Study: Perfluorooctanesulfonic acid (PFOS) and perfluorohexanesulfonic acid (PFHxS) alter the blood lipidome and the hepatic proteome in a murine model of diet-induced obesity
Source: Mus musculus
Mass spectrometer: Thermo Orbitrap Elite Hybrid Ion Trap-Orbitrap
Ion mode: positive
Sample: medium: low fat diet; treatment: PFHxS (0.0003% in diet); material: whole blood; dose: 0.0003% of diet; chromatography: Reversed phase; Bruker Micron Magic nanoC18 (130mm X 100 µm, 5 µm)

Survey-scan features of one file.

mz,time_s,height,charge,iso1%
370.121,2510,6.4e2,-,-
1004.284,2510,5.2e2,-,-
613.180,2515,4.3e3,-,-
354.800,2515,1.6e3,-,-
764.573,2515,1.1e3,-,-
355.450,2515,1.1e3,-,-
1024.217,2515,6.4e2,-,-
404.986,2515,5.7e2,-,-
469.313,2518,1.1e4,-,-
354.754,2518,1.5e3,-,-
354.669,2518,1.4e3,-,-
354.769,2518,1.2e3,-,-
354.625,2518,1.1e3,-,-
354.792,2518,8.0e2,-,-
411.172,2518,7.0e2,-,-
383.044,2518,6.3e2,-,-
397.117,2518,6.0e2,-,-
354.590,2521,9.4e2,-,-
617.137,2521,8.1e2,-,-
782.188,2521,7.8e2,1,68
370.085,2521,6.2e2,-,-
354.523,2521,5.6e2,-,-
355.334,2524,2.1e3,1,37
354.575,2524,1.2e3,-,-
776.231,2524,1.0e3,-,-
506.088,2524,9.2e2,-,-
354.519,2524,8.7e2,-,-
354.679,2526,1.9e3,1,34
355.461,2526,1.4e3,-,-
777.232,2526,8.6e2,1,57
709.472,2526,8.0e2,-,-
355.718,2526,5.2e2,-,-
775.480,2528,2.0e3,-,-
687.428,2528,1.2e3,-,-
425.288,2532,4.2e3,-,-
731.454,2532,1.8e3,1,60
819.507,2532,1.6e3,1,46
907.559,2532,1.1e3,1,52
753.498,2532,1.0e3,-,-
354.689,2532,9.7e2,-,-
885.578,2532,6.8e2,-,-
631.353,2532,6.1e2,-,-
798.528,2532,5.9e2,-,-
863.533,2534,1.5e3,-,-
354.664,2534,1.3e3,-,-
355.675,2534,7.4e2,-,-
814.551,2534,5.8e2,-,-
361.060,2537,1.5e3,-,-
354.569,2537,9.4e2,-,-
354.583,2537,9.1e2,-,-
355.664,2537,8.0e2,-,-
635.146,2538,8.1e3,-,-
628.194,2538,5.0e3,1,47
354.655,2538,2.0e3,-,-
355.487,2538,1.9e3,-,-
355.493,2538,1.4e3,-,-
597.152,2538,1.1e3,1,43
355.569,2538,1.0e3,-,-
355.582,2538,7.1e2,-,-
354.632,2540,1.4e3,-,-
355.374,2540,1.2e3,-,-
354.792,2540,1.2e3,-,-
389.112,2540,1.1e3,-,-
355.589,2540,1.1e3,-,-
355.597,2540,8.1e2,-,-
354.560,2540,7.2e2,-,-
1024.217,2540,6.3e2,-,-
355.670,2540,5.6e2,-,-
507.107,2540,5.3e2,-,-
355.401,2541,1.3e3,1,35
355.606,2541,9.8e2,-,-
355.727,2541,5.9e2,-,-
354.741,2544,1.3e3,-,-
355.423,2544,1.1e3,-,-
354.779,2544,1.1e3,-,-
637.143,2544,9.4e2,-,-
355.622,2544,6.8e2,-,-
355.741,2544,6.5e2,-,-
596.137,2544,6.2e2,-,-
355.369,2545,1.5e3,1,32
354.674,2545,1.3e3,-,-
779.512,2545,1.2e3,-,-
647.433,2545,1.2e3,-,-
354.770,2545,1.2e3,-,-
823.539,2545,7.4e2,-,-
356.464,2545,6.3e2,-,-
355.711,2545,5.3e2,-,-
691.459,2547,1.5e3,-,-
354.609,2547,1.4e3,-,-
855.206,2547,7.3e2,-,-
617.136,2547,7.2e2,-,-
713.090,2547,5.8e2,-,-
713.504,2547,5.8e2,-,-
867.564,2547,5.6e2,-,-
355.333,2548,2.0e3,-,-
735.485,2548,1.3e3,-,-
354.622,2548,1.2e3,-,-
354.194,2548,1.2e3,-,-
354.650,2548,1.1e3,-,-
559.381,2548,1.0e3,-,-
616.140,2548,8.8e2,-,-
582.102,2548,5.4e2,-,-
417.040,2551,4.5e3,-,-
354.683,2551,1.6e3,-,-
355.445,2551,1.6e3,1,34
354.627,2551,1.3e3,-,-
355.455,2551,1.3e3,1,33
355.516,2551,1.3e3,-,-
355.500,2551,1.3e3,-,-
355.378,2551,1.2e3,-,-
603.407,2551,1.2e3,-,-
515.355,2551,9.9e2,-,-
355.347,2552,1.8e3,-,-
531.407,2552,1.5e3,-,-
354.616,2552,1.4e3,-,-
355.432,2552,1.3e3,-,-
354.765,2552,1.0e3,-,-
355.657,2552,8.3e2,-,-
457.349,2552,7.9e2,-,-
355.554,2552,7.7e2,-,-
356.347,2552,7.5e2,-,-
355.797,2552,5.1e2,-,-
374.097,2554,7.5e3,1,11
354.750,2554,1.6e3,1,28
355.362,2554,1.4e3,-,-
355.357,2554,1.2e3,3,43
355.387,2554,1.1e3,-,-
354.559,2554,1.0e3,-,-
354.565,2554,9.1e2,-,-
354.577,2554,8.6e2,-,-
352.959,2554,7.0e2,-,-
563.123,2556,1.9e3,-,-
354.701,2556,1.7e3,-,-
354.659,2556,1.5e3,-,-
354.785,2556,1.3e3,-,-
354.669,2556,1.1e3,-,-
354.760,2556,1.1e3,-,-
354.514,2556,8.9e2,-,-
355.701,2556,8.0e2,-,-
356.335,2556,6.9e2,-,-
355.550,2558,1.2e3,-,-
355.538,2558,1.1e3,-,-
355.391,2558,8.6e2,-,-
354.588,2558,7.5e2,-,-
354.536,2558,7.3e2,-,-
355.714,2558,6.9e2,-,-
501.376,2558,5.1e2,-,-
354.742,2560,1.2e3,-,-
355.565,2560,1.1e3,-,-
355.418,2563,1.2e3,-,-
726.163,2563,1.2e3,-,-
1222.343,2563,8.3e2,-,-
355.677,2563,5.7e2,-,-
654.142,2567,1.5e3,1,41
354.654,2567,1.2e3,-,-
463.947,2567,9.8e2,-,-
354.723,2567,9.5e2,-,-
467.102,2567,8.6e2,-,-
1337.343,2567,7.8e2,-,-
473.023,2567,5.7e2,-,-
714.111,2567,5.6e2,-,-
765.576,2567,5.1e2,-,-
353.343,2571,1.2e3,-,-
565.566,2571,8.5e2,-,-
1023.216,2571,6.6e2,-,-
729.140,2571,6.3e2,-,-
421.993,2571,6.2e2,-,-
907.259,2571,5.6e2,-,-
667.175,2574,3.6e3,1,47
728.143,2574,6.9e2,-,-
1220.344,2574,5.9e2,-,-
640.072,2574,5.8e2,-,-
734.569,2574,5.4e2,-,-
783.166,2578,2.2e3,1,74
820.208,2578,1.4e3,-,-
354.714,2578,1.3e3,-,-
404.986,2578,8.5e2,-,-
370.085,2578,7.9e2,-,-
1044.265,2578,6.1e2,-,-
745.191,2578,5.7e2,-,-
759.572,2578,5.6e2,-,-
469.117,2581,2.1e3,-,-
1006.241,2581,2.1e3,-,-
595.136,2581,1.5e3,-,-
355.328,2581,1.1e3,-,-
354.811,2581,1.0e3,-,-
1024.237,2581,9.2e2,-,-
354.582,2581,8.4e2,-,-
402.021,2581,7.5e2,-,-
635.127,2581,7.4e2,-,-
679.155,2581,6.9e2,1,63
857.204,2581,6.2e2,-,-
703.213,2581,5.7e2,-,-
924.269,2584,1.2e4,1,82
651.144,2584,9.8e3,1,53
741.194,2584,4.3e3,1,60
369.122,2584,3.2e3,1,25
669.172,2584,1.3e3,1,52
1073.307,2584,8.4e2,1,88
879.197,2584,6.8e2,-,-
